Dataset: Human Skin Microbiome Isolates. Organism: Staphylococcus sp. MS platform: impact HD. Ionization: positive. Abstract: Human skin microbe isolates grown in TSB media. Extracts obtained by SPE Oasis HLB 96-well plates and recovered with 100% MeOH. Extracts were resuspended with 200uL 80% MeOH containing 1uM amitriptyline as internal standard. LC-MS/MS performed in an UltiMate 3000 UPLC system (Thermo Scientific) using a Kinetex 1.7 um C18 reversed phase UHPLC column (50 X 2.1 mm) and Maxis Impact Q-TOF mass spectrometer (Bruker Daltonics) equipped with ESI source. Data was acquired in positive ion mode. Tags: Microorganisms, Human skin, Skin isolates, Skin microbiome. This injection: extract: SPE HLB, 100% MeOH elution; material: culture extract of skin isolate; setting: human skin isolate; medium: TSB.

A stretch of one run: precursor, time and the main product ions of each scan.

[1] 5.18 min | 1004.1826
344.146	100
212.085	17
345.150	17
327.120	14
644.261	11
509.164	9
247.089	7
608.236	6
362.094	4
1001.425	4

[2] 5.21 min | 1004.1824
344.147	100
345.150	18
212.085	15
327.122	14
644.264	10
509.169	6
608.239	5
645.266	4
247.090	4
362.093	3

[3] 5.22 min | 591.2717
307.118	100
308.122	29
309.268	13
310.273	5
171.056	4
386.182	4
326.136	3
309.123	3

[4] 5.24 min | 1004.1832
344.147	100
327.120	20
345.150	15
212.087	14
644.267	9
247.088	7
509.165	5
608.241	5
743.336	4
362.094	3

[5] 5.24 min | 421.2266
130.976	100
421.227	91
321.132	66
146.958	43
148.988	37
221.041	28
167.001	27
393.960	25
116.959	24
376.119	20

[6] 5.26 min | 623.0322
540.003	100
623.031	100
477.986	38
558.015	33
475.990	24
393.964	21
455.983	18
413.971	15
415.967	12
331.944	12

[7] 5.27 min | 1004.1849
344.147	100
212.086	18
345.151	13
327.120	12
644.268	11
509.167	9
247.091	7
530.223	6
608.239	5
645.265	5

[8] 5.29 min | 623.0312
623.031	100
540.004	93
477.985	34
558.015	29
393.963	21
475.990	19
455.982	16
413.971	13
415.966	13
331.944	10

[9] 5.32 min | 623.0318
623.031	100
540.004	96
477.985	37
558.015	30
475.989	21
393.964	20
455.983	17
413.971	14
415.968	12
541.006	10

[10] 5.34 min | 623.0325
540.004	100
623.031	91
477.986	40
558.014	31
393.963	22
475.990	22
455.983	21
415.966	14
413.971	13
331.945	13

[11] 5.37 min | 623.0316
623.031	100
540.004	96
477.986	37
558.016	29
393.964	22
475.989	20
455.983	18
413.971	14
415.966	12
331.944	11

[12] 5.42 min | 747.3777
747.377	100
195.064	4
730.372	3
518.284	3
211.064	2
568.289	2
537.305	2
691.315	2
315.095	2
489.279	2

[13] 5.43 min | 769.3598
769.363	100
752.355	28
753.358	10
558.278	10
751.347	10
556.259	6
559.279	6
523.470	5
754.357	4
695.289	3

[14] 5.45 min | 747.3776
747.378	100
211.062	4
730.374	4
537.300	3
691.316	3
568.279	3
195.065	2
518.279	2
489.276	2
534.276	1

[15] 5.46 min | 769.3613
769.361	100
523.468	14
752.362	13
427.143	9
753.354	7
558.276	7
751.352	6
524.474	5
509.461	5

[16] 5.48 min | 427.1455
427.145	100
309.268	73
310.270	20
324.312	7
83.054	5
311.286	5
424.332	3

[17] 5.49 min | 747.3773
747.375	100
311.283	12
634.274	9
195.073	7
427.143	5
510.350	5
171.056	4

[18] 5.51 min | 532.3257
311.284	100
312.286	29
532.326	23
408.335	7
102.062	7
421.227	5
529.345	3

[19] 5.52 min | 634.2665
311.284	100
510.280	43
634.266	29
312.287	25
368.348	15
204.012	14
142.915	8
511.284	8
369.345	4
512.278	4

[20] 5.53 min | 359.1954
195.065	100
138.997	63
153.014	38
162.082	32
161.074	17
196.069	11
193.049	10
343.164	10
133.077	10
140.001	8

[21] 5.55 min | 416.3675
297.268	100
283.252	56
298.269	22
416.365	11
284.254	9
299.270	3
285.259	3
85.070	3

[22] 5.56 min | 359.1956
195.065	100
138.997	70
162.083	36
153.014	28
133.078	15
161.073	11
196.068	11
343.162	10
193.051	9
140.001	7

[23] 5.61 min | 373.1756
195.065	100
153.014	41
373.173	33
162.082	28
138.996	28
149.073	20
178.079	18
179.084	16
119.059	15
181.048	14

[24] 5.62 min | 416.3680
311.284	100
132.077	74
416.367	36
312.288	29
114.064	10
283.250	10
150.091	7
88.045	6
133.080	5
297.264	4

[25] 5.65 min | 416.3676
311.284	100
132.077	78
312.288	23
416.369	23
114.065	9
133.080	8
150.091	6
88.045	5
297.268	3
313.291	3

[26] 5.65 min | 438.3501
395.158	100
438.352	24
396.161	24
132.077	15
397.163	6
413.166	2

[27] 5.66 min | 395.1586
395.159	100
393.205	1

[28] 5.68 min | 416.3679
311.284	100
132.078	80
312.288	28
416.369	23
114.064	8
150.091	7
133.081	6
313.291	5
297.263	3
88.046	2

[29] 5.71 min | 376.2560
145.078	100
159.094	48
119.059	44
146.082	17
117.045	14
131.061	11
376.252	9
86.029	9
185.115	9
120.064	6

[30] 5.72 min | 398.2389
398.238	100
340.345	3
297.272	3
171.037	2
